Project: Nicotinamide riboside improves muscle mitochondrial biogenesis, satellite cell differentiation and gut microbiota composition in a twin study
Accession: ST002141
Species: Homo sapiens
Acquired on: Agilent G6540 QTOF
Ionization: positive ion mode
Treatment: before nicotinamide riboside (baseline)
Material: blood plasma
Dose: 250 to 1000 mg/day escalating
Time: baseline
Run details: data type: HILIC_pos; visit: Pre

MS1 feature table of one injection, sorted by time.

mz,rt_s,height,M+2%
197.090,361,1.2e3,-
189.123,361,8.0e2,-
266.223,361,5.9e2,-
130.159,362,1.8e3,-
377.327,362,8.0e2,-
157.133,362,5.3e2,-
227.174,362,9.1e2,-
453.396,362,5.6e2,-
166.086,362,4.2e2,-
339.039,362,4.2e2,-
336.316,363,6.1e2,-
145.076,363,4.5e2,-
58.065,363,3.7e2,-
663.453,364,1.3e3,-
184.072,364,1.2e3,-
229.199,364,5.3e2,-
147.055,364,4.6e2,-
334.306,364,3.8e2,-
116.070,365,5.2e2,-
203.112,365,8.6e2,-
435.324,366,8.2e2,-
322.285,366,5.6e2,-
282.278,366,5.0e2,-
115.086,366,4.8e2,-
203.064,366,4.5e2,-
114.065,366,3.8e2,-
64.016,367,1.8e3,-
428.384,367,4.8e2,-
139.049,367,4.4e2,-
367.150,367,1.5e3,-
435.319,367,6.8e2,-
413.267,367,5.5e2,-
165.112,367,4.5e2,-
189.087,367,4.2e2,-
537.534,368,7.9e2,-
210.160,368,6.1e2,-
164.091,368,5.9e2,-
167.014,368,5.5e2,-
250.179,368,5.2e2,-
146.079,368,4.9e2,-
196.127,368,4.5e2,-
308.294,368,8.4e2,-
276.196,368,7.4e2,-
145.985,368,6.6e2,-
316.322,368,5.5e2,-
137.071,368,5.3e2,-
272.232,368,4.0e2,-
339.345,369,1.6e3,-
284.295,369,1.4e3,-
584.472,369,6.0e2,-
409.370,369,5.1e2,-
556.443,370,9.2e2,-
182.985,370,3.9e2,-
111.092,370,4.1e2,-
317.055,371,7.3e2,-
398.371,371,5.3e2,-
325.201,371,4.6e2,-
358.367,371,3.7e2,-
158.964,372,7.2e2,-
237.232,372,6.3e2,-
193.142,372,9.0e2,-
272.235,372,5.0e2,-
413.268,372,4.2e2,-
351.329,372,3.8e2,-
395.358,373,7.6e2,-
300.108,373,5.6e2,-
225.134,373,4.7e2,-
436.341,373,6.7e2,-
708.501,373,4.0e2,-
428.335,373,3.9e2,-
132.102,374,1.4e3,-
162.114,374,7.7e2,-
162.075,374,6.8e2,-
251.184,374,5.8e2,-
203.065,374,4.4e2,-
615.482,374,4.0e2,-
234.222,374,3.7e2,-
383.397,375,8.7e2,-
227.174,375,8.0e2,-
105.042,375,3.8e2,-
468.389,375,1.2e3,-
223.989,375,7.9e2,-
158.154,375,7.9e2,-
644.495,375,4.7e2,-
679.511,375,4.5e2,-
363.309,376,4.3e2,-
483.406,376,8.2e2,-
237.170,376,5.8e2,-
145.076,377,4.9e2,-
184.144,378,1.7e3,-
359.092,378,1.4e3,-
150.114,378,6.5e2,-
264.120,378,1.2e3,-
540.236,378,7.8e2,-
129.065,378,7.3e2,-
537.096,378,6.5e2,-
499.142,378,5.3e2,-
256.178,378,3.9e2,-
159.150,379,2.1e3,-
342.064,379,2.1e3,-
477.161,379,1.9e3,-
492.126,379,1.7e3,-
347.065,379,1.6e3,-
369.047,379,1.3e3,-
488.132,379,1.3e3,-
809.523,379,1.2e3,-
331.092,379,1.2e3,-
151.048,379,1.2e3,-
510.114,379,1.2e3,-
416.145,379,5.9e2,-
226.162,379,5.1e2,-
521.126,379,4.4e2,-
112.039,379,4.2e2,-
210.161,379,4.0e2,-
152.032,379,1.6e3,-
514.107,379,1.4e3,-
337.109,379,9.5e2,-
175.082,379,7.1e2,-
349.064,379,5.5e2,-
643.274,379,4.0e2,-
167.020,379,4.0e2,-
199.127,380,1.1e3,-
658.510,380,5.6e2,-
628.496,380,4.0e2,-
309.984,381,8.7e2,-
131.164,381,4.2e2,-
111.091,381,4.1e2,-
128.083,381,3.8e2,-
188.176,383,1.7e3,-
190.118,383,1.7e3,-
248.113,383,6.8e2,-
428.338,383,5.2e2,-
223.989,383,4.7e2,-
165.111,383,4.5e2,-
389.971,383,4.0e2,-
276.197,384,6.7e2,-
162.127,384,6.0e2,-
322.284,384,5.3e2,-
111.055,384,4.7e2,-
736.989,384,9.8e2,-
364.341,384,8.4e2,-
370.002,384,7.2e2,-
142.098,384,5.3e2,-
208.132,384,4.1e2,-
116.034,385,8.6e2,-
500.045,385,7.0e2,-
116.070,385,5.1e2,-
1097.957,385,4.6e2,-
493.084,385,4.4e2,-
176.140,385,3.9e2,-
824.074,386,1.8e3,-
823.065,386,7.8e2,-
1075.981,386,6.1e2,-
331.056,386,6.0e2,-
235.094,386,5.3e2,-
1059.508,386,4.2e2,-
1429.007,386,4.0e2,-
813.091,386,3.8e2,-
189.088,386,3.8e2,-
1405.018,386,1.0e3,-
114.055,386,9.5e2,-
150.075,386,8.5e2,-
336.318,386,8.0e2,-
212.144,386,5.5e2,-
658.515,386,5.1e2,-
1459.947,386,4.8e2,-
1440.968,386,4.6e2,-
137.071,386,4.3e2,-
162.076,386,4.2e2,-
1436.956,387,1.8e3,84
1383.034,387,1.6e3,96
132.065,387,1.0e3,-
1382.034,387,9.1e2,-
876.016,387,6.6e2,-
1381.034,387,5.8e2,-
162.113,387,4.8e2,-
1420.992,387,4.8e2,77
145.076,387,4.7e2,-
1071.998,387,4.6e2,-
1089.960,387,3.8e2,-
1061.016,387,2.0e3,24
1059.008,387,1.5e3,-
1036.028,387,1.5e3,-
344.014,387,1.1e3,-
156.114,387,9.6e2,-
302.020,387,8.9e2,-
1035.027,387,8.2e2,-
394.168,387,7.3e2,-
1434.962,387,7.2e2,-
729.973,387,5.8e2,-
247.093,387,5.6e2,-
1058.008,387,5.6e2,-
1057.002,387,5.0e2,-
1403.015,387,5.0e2,-
639.107,387,4.7e2,-
425.364,387,4.6e2,-
702.527,387,4.6e2,-
1233.016,387,4.6e2,-
703.524,387,4.3e2,-
1064.495,387,3.9e2,-
